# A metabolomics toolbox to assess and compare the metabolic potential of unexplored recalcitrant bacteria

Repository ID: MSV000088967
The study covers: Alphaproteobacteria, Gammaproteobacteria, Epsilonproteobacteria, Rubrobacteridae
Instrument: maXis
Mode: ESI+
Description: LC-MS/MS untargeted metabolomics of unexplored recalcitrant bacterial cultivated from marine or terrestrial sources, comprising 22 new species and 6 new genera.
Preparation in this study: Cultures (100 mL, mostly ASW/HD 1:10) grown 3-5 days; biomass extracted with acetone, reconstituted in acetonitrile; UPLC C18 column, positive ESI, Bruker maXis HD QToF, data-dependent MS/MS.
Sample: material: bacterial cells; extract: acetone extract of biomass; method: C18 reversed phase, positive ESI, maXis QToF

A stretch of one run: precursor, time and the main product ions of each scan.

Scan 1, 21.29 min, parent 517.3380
Mz 311.296 Int 1 / Mz 517.337 Int 100

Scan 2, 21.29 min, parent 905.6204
Mz 551.305 Int 1 / Mz 595.332 Int 3 / Mz 596.335 Int 1 / Mz 667.354 Int 1 / Mz 709.400 Int 1 / Mz 903.606 Int 1 / Mz 905.620 Int 100

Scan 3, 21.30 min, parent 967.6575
Mz 683.384 Int 2 / Mz 684.388 Int 1 / Mz 965.623 Int 7 / Mz 967.656 Int 100

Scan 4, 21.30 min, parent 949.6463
Mz 639.358 Int 2 / Mz 640.362 Int 1 / Mz 711.380 Int 1 / Mz 947.634 Int 1 / Mz 949.647 Int 100

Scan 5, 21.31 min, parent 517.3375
Mz 311.297 Int 1 / Mz 517.337 Int 100

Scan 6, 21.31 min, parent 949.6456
Mz 639.359 Int 2 / Mz 640.362 Int 1 / Mz 711.380 Int 1 / Mz 753.428 Int 1 / Mz 947.632 Int 1 / Mz 949.647 Int 100

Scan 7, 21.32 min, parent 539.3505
Mz 311.296 Int 1 / Mz 539.350 Int 100

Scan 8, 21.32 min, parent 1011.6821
Mz 683.383 Int 1 / Mz 727.410 Int 3 / Mz 728.413 Int 1 / Mz 1009.650 Int 5 / Mz 1011.684 Int 100

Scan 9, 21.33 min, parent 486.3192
Mz 311.296 Int 2 / Mz 312.299 Int 1 / Mz 337.311 Int 1 / Mz 486.318 Int 100

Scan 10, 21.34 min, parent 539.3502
Mz 311.296 Int 1 / Mz 508.330 Int 1 / Mz 539.349 Int 100

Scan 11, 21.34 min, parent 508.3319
Mz 311.296 Int 4 / Mz 312.299 Int 1 / Mz 465.297 Int 1 / Mz 467.351 Int 1 / Mz 508.331 Int 100

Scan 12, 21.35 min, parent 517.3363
Mz 311.296 Int 2 / Mz 312.299 Int 1 / Mz 337.311 Int 1 / Mz 517.336 Int 100

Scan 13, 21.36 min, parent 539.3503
Mz 311.296 Int 1 / Mz 508.331 Int 1 / Mz 539.349 Int 100

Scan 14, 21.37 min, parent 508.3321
Mz 311.295 Int 2 / Mz 337.312 Int 1 / Mz 465.299 Int 2 / Mz 466.302 Int 1 / Mz 467.351 Int 1 / Mz 508.330 Int 100

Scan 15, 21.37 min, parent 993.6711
Mz 683.384 Int 2 / Mz 684.387 Int 1 / Mz 755.404 Int 1 / Mz 797.454 Int 1 / Mz 991.654 Int 1 / Mz 993.672 Int 100

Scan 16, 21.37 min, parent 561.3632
Mz 311.295 Int 1 / Mz 530.344 Int 1 / Mz 530.847 Int 1 / Mz 561.362 Int 100

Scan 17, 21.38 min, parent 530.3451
Mz 311.296 Int 4 / Mz 312.299 Int 1 / Mz 530.344 Int 100

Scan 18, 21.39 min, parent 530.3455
Mz 311.296 Int 3 / Mz 312.300 Int 1 / Mz 337.312 Int 1 / Mz 530.344 Int 100

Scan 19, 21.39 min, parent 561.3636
Mz 311.295 Int 1 / Mz 530.343 Int 1 / Mz 561.362 Int 100

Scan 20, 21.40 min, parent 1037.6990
Mz 683.383 Int 1 / Mz 727.410 Int 3 / Mz 728.414 Int 1 / Mz 799.431 Int 1 / Mz 841.478 Int 1 / Mz 1035.695 Int 1 / Mz 1037.699 Int 100

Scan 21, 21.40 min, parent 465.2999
Mz 168.917 Int 1 / Mz 317.174 Int 2 / Mz 465.299 Int 100

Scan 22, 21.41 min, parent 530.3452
Mz 311.296 Int 1 / Mz 337.312 Int 1 / Mz 530.344 Int 100

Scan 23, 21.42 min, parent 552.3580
Mz 311.296 Int 3 / Mz 312.299 Int 1 / Mz 549.854 Int 2 / Mz 550.355 Int 1 / Mz 552.357 Int 100

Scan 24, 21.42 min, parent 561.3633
Mz 311.296 Int 1 / Mz 530.344 Int 2 / Mz 530.845 Int 1 / Mz 561.362 Int 100

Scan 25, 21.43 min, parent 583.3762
Mz 311.296 Int 1 / Mz 552.357 Int 2 / Mz 552.859 Int 1 / Mz 583.376 Int 100

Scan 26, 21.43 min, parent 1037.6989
Mz 287.147 Int 1 / Mz 683.383 Int 1 / Mz 727.409 Int 4 / Mz 728.413 Int 1 / Mz 799.430 Int 1 / Mz 799.517 Int 1 / Mz 813.448 Int 1 / Mz 841.481 Int 1 / Mz 1035.696 Int 4 / Mz 1037.699 Int 100

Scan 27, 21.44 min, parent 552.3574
Mz 311.296 Int 1 / Mz 337.311 Int 1 / Mz 549.853 Int 2 / Mz 550.354 Int 1 / Mz 550.856 Int 1 / Mz 552.357 Int 100

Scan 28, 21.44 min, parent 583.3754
Mz 311.295 Int 1 / Mz 552.356 Int 4 / Mz 552.858 Int 1 / Mz 583.375 Int 100

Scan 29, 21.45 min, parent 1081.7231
Mz 271.152 Int 1 / Mz 727.412 Int 1 / Mz 771.435 Int 5 / Mz 771.525 Int 1 / Mz 772.439 Int 2 / Mz 773.441 Int 1 / Mz 843.456 Int 1 / Mz 885.502 Int 1 / Mz 1079.721 Int 5 / Mz 1081.725 Int 100

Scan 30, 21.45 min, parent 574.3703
Mz 311.295 Int 4 / Mz 312.299 Int 1 / Mz 337.311 Int 1 / Mz 539.350 Int 1 / Mz 539.850 Int 1 / Mz 571.865 Int 7 / Mz 572.367 Int 4 / Mz 572.869 Int 2 / Mz 574.369 Int 100

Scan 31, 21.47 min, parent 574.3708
Mz 311.296 Int 2 / Mz 312.299 Int 1 / Mz 337.312 Int 1 / Mz 571.868 Int 3 / Mz 572.369 Int 2 / Mz 572.870 Int 1 / Mz 574.371 Int 100

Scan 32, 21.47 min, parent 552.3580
Mz 337.311 Int 1 / Mz 549.854 Int 4 / Mz 550.355 Int 2 / Mz 550.854 Int 1 / Mz 552.357 Int 100

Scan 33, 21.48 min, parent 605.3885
Mz 90.977 Int 1 / Mz 311.296 Int 1 / Mz 574.370 Int 6 / Mz 574.873 Int 3 / Mz 603.472 Int 1 / Mz 605.389 Int 100

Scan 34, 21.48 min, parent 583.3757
Mz 309.280 Int 1 / Mz 311.295 Int 1 / Mz 337.310 Int 1 / Mz 549.349 Int 1 / Mz 552.356 Int 4 / Mz 552.860 Int 2 / Mz 583.375 Int 100

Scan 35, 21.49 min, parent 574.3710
Mz 311.296 Int 1 / Mz 337.312 Int 1 / Mz 571.866 Int 1 / Mz 572.369 Int 1 / Mz 572.461 Int 1 / Mz 574.370 Int 100

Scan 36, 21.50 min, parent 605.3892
Mz 311.295 Int 1 / Mz 574.369 Int 7 / Mz 574.871 Int 3 / Mz 603.385 Int 1 / Mz 605.388 Int 100

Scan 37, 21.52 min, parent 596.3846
Mz 311.296 Int 2 / Mz 337.313 Int 1 / Mz 593.884 Int 1 / Mz 596.385 Int 100

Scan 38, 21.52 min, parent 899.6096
Mz 617.352 Int 1 / Mz 689.375 Int 1 / Mz 771.525 Int 1 / Mz 833.565 Int 1 / Mz 897.586 Int 1 / Mz 897.631 Int 2 / Mz 899.611 Int 100

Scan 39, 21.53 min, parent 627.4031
Mz 309.280 Int 1 / Mz 311.297 Int 1 / Mz 596.384 Int 10 / Mz 596.887 Int 5 / Mz 597.387 Int 1 / Mz 625.397 Int 1 / Mz 625.447 Int 1 / Mz 625.900 Int 1 / Mz 627.403 Int 100

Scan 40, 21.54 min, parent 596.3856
Mz 311.297 Int 1 / Mz 337.313 Int 1 / Mz 596.384 Int 100

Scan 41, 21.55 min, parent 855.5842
Mz 309.281 Int 1 / Mz 441.301 Int 1 / Mz 573.328 Int 1 / Mz 789.538 Int 1 / Mz 790.538 Int 1 / Mz 853.572 Int 1 / Mz 853.599 Int 1 / Mz 853.901 Int 1 / Mz 855.584 Int 100

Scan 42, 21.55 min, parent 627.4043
Mz 197.080 Int 1 / Mz 311.296 Int 1 / Mz 596.384 Int 8 / Mz 596.885 Int 3 / Mz 597.387 Int 1 / Mz 625.403 Int 1 / Mz 625.444 Int 1 / Mz 625.904 Int 1 / Mz 627.403 Int 100

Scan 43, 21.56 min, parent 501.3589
Mz 226.952 Int 2 / Mz 402.313 Int 2 / Mz 499.363 Int 2 / Mz 501.357 Int 100

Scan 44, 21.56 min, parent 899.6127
Mz 205.101 Int 1 / Mz 309.281 Int 2 / Mz 617.352 Int 1 / Mz 833.561 Int 3 / Mz 834.566 Int 1 / Mz 897.628 Int 11 / Mz 899.610 Int 100

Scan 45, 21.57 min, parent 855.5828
Mz 219.061 Int 1 / Mz 441.300 Int 1 / Mz 573.328 Int 1 / Mz 645.346 Int 1 / Mz 649.444 Int 1 / Mz 650.448 Int 1 / Mz 789.537 Int 1 / Mz 790.544 Int 1 / Mz 853.573 Int 2 / Mz 853.601 Int 2 / Mz 853.896 Int 1 / Mz 855.584 Int 100

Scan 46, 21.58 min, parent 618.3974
Mz 311.297 Int 1 / Mz 337.311 Int 1 / Mz 582.372 Int 1 / Mz 583.379 Int 1 / Mz 583.882 Int 1 / Mz 615.900 Int 1 / Mz 616.402 Int 2 / Mz 616.485 Int 1 / Mz 616.897 Int 1 / Mz 618.398 Int 100

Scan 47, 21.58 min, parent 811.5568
Mz 529.302 Int 1 / Mz 745.508 Int 1 / Mz 780.525 Int 1 / Mz 809.540 Int 3 / Mz 809.874 Int 4 / Mz 811.557 Int 100

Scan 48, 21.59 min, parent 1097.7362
Mz 577.321 Int 1 / Mz 649.342 Int 1 / Mz 771.526 Int 1 / Mz 787.519 Int 1 / Mz 815.479 Int 4 / Mz 816.484 Int 1 / Mz 817.487 Int 1 / Mz 843.546 Int 1 / Mz 859.577 Int 3 / Mz 860.585 Int 2 / Mz 861.584 Int 1 / Mz 887.501 Int 1 / Mz 931.599 Int 3 / Mz 932.603 Int 1 / Mz 933.608 Int 1 / Mz 943.635 Int 1 / Mz 944.641 Int 1 / Mz 945.615 Int 1 / Mz 957.650 Int 1 / Mz 973.647 Int 1 / Mz 1095.719 Int 2 / Mz 1097.735 Int 100

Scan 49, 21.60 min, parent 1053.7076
Mz 727.498 Int 1 / Mz 771.452 Int 2 / Mz 772.454 Int 1 / Mz 815.550 Int 2 / Mz 816.559 Int 1 / Mz 843.470 Int 1 / Mz 887.573 Int 2 / Mz 888.576 Int 1 / Mz 899.613 Int 1 / Mz 901.587 Int 1 / Mz 929.617 Int 1 / Mz 1051.694 Int 2 / Mz 1053.709 Int 100

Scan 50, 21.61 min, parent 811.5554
Mz 226.953 Int 1 / Mz 745.514 Int 1 / Mz 780.524 Int 4 / Mz 781.027 Int 2 / Mz 781.526 Int 1 / Mz 809.538 Int 6 / Mz 809.872 Int 7 / Mz 811.558 Int 100

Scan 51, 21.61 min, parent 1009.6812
Mz 727.428 Int 1 / Mz 771.524 Int 1 / Mz 799.451 Int 1 / Mz 843.546 Int 1 / Mz 844.550 Int 1 / Mz 1007.668 Int 2 / Mz 1009.683 Int 100

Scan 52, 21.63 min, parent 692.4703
Mz 690.524 Int 1 / Mz 692.471 Int 100

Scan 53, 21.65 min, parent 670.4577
Mz 669.469 Int 12 / Mz 669.970 Int 9 / Mz 670.459 Int 100

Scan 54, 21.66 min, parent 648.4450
Mz 646.497 Int 1 / Mz 648.445 Int 100

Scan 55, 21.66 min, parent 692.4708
Mz 626.432 Int 1 / Mz 692.472 Int 100

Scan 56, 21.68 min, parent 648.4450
Mz 312.328 Int 2 / Mz 646.498 Int 2 / Mz 648.445 Int 100

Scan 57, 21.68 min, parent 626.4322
Mz 626.432 Int 100 / Mz 626.771 Int 1

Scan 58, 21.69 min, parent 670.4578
Mz 669.467 Int 2 / Mz 669.969 Int 2 / Mz 670.457 Int 100 / Mz 670.815 Int 1

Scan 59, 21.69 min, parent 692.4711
Mz 357.276 Int 1 / Mz 690.522 Int 1 / Mz 692.471 Int 100

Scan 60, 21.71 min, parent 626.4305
Mz 626.431 Int 100

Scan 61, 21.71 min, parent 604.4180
Mz 602.470 Int 3 / Mz 604.418 Int 100

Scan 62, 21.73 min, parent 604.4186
Mz 602.471 Int 1 / Mz 604.418 Int 100

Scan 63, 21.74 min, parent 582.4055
Mz 582.405 Int 100
